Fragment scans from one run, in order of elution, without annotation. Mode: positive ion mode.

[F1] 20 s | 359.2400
m/z	abundance
60.0561	12
70.0655	45
72.0811	66
84.0810	40
86.0966	100
110.0712	7
112.0870	10
115.0868	6
116.0708	14
129.1023	46
130.0864	50
147.1129	89
157.1338	34
158.0925	13
175.1191	55
185.1292	8
185.1650	52
200.1395	7
213.1600	12
225.1717	9
260.1970	17
342.2136	7

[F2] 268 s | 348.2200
m/z	abundance
54.0162	3
56.9510	3
96.9447	4
239.1829	4
348.2155	100

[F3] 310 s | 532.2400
m/z	abundance
70.0652	4
75.9004	4
84.0201	4
86.0966	20
112.0736	4
145.8657	4
160.0346	100
232.0150	5
273.1181	29
286.3463	5
306.3144	5
386.2022	9
532.2408	71

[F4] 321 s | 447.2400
m/z	abundance
55.0005	4
104.9528	5
150.1374	6
203.8503	5
216.9813	6
329.1547	6
364.1078	6
389.1699	7
391.1643	8
408.1725	6
411.2209	35
429.2335	13
447.2447	100

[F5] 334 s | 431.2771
m/z	abundance
81.0700	1
112.9997	1
146.9817	2
169.0261	1
203.0222	1
395.2269	2
413.2389	11
413.2908	1
431.2807	100

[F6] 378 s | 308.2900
m/z	abundance
67.0545	76
83.0862	73
104.1071	79
123.9048	91
138.0976	76
210.1263	75
220.9059	100
300.9891	71

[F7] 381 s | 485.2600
m/z	abundance
71.9320	5
100.9717	5
104.1070	20
146.9818	48
188.0704	7
339.2905	8
349.7714	5
376.7623	5
485.2639	100

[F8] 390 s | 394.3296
m/z	abundance
55.0068	2
97.8866	2
154.1508	3
155.0112	6
353.3408	3
394.3295	100

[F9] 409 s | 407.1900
m/z	abundance
169.0263	5
241.0504	3
329.1227	8
331.1355	14
333.1515	100
334.1545	16
407.1892	5

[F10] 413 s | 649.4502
m/z	abundance
55.9450	5
82.0538	5
86.0968	10
628.2911	6
649.4489	100

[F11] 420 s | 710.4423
m/z	abundance
55.9348	6
86.0968	7
90.9480	6
131.9870	6
149.8229	6
165.9725	8
202.1695	7
238.0662	6
252.0796	8
256.0751	9
270.0933	7
306.1266	11
308.1438	100
309.1497	61
311.2577	43
326.1542	22
327.1621	44
382.1796	30
383.1849	11
468.9973	7

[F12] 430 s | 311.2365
m/z	abundance
55.0548	15
57.0341	16
57.0703	9
67.0546	14
69.0702	31
79.0546	8
81.0701	24
83.0857	24
93.0701	10
95.0857	25
97.1014	17
107.0858	12
109.1014	8
121.1014	18
123.1168	8
135.1170	13
159.0806	8
211.1483	8
227.1796	10
237.1641	8
293.2268	44
311.2325	100

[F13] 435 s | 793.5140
m/z	abundance
319.1944	71
320.1984	6
337.2052	100
338.2076	9
393.2314	35
439.2366	7

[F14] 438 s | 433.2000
m/z	abundance
55.0548	4
72.9378	4
90.9480	5
95.0855	5
112.9999	55
162.9703	5
165.0002	9
169.0264	100
209.0265	7
232.8473	4
239.2872	5
357.1524	8
359.1676	80
360.1707	7

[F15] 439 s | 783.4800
m/z	abundance
180.1585	4
319.1941	76
320.7493	4
331.1722	4
337.2055	100
338.2109	5
360.2173	4
393.2317	35
394.2382	4
429.2107	8

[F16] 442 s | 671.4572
m/z	abundance
317.1794	100
318.1824	5
319.1938	25
335.1908	29
337.2056	29
393.2320	6
518.8699	3
543.5267	3

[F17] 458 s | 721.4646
m/z	abundance
184.0735	40
260.2503	3
367.1945	100
368.1985	12

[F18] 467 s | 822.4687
m/z	abundance
62.9822	9
88.9975	34
325.2119	7
327.2273	100
328.2300	10
430.1762	18
822.4728	15

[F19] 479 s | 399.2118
m/z	abundance
57.0705	63
58.0179	5
61.9376	6
120.0524	6
156.1380	9
160.9282	6
399.2126	100

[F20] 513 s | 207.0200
m/z	abundance
113.9639	6
115.9643	100
116.9722	6
131.9744	4
133.9749	47
156.9909	4
165.1141	4
165.9914	6
184.0016	11

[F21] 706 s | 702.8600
m/z	abundance
90.9768	55
158.9644	60
184.0738	7
226.9520	100
294.9397	4
362.9277	12

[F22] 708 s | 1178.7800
m/z	abundance
90.9768	29
158.9644	35
226.9520	100
362.9268	13
430.9147	12
498.9014	4

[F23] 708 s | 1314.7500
m/z	abundance
90.9768	36
158.9643	35
226.9520	100
294.9392	3
362.9273	15
430.9130	8

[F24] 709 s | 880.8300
m/z	abundance
64.9779	35
90.9768	16
158.9646	12
200.9525	100
226.9521	12
336.9265	29
346.8857	3
404.9131	5
472.9034	4
595.8992	3

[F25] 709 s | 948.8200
m/z	abundance
64.9779	27
71.9233	3
90.9768	19
153.0191	4
158.9646	7
168.0741	3
200.9524	100
226.9520	18
228.8550	4
336.9269	32
404.9171	8
411.4692	4
472.9047	7
476.1223	5

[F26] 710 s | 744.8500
m/z	abundance
64.9779	47
90.9771	5
140.0880	3
200.9526	100
226.9511	5
336.9278	25
404.9150	4

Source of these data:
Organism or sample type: Mus musculus
Instrument: Q Exactive
Preparation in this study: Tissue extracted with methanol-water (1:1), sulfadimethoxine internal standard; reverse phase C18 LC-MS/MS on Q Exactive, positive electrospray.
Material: jejunum
Method: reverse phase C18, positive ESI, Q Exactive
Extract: methanol-water (1:1)
Project: ABX 3D Mouse Plates 1-16
Repository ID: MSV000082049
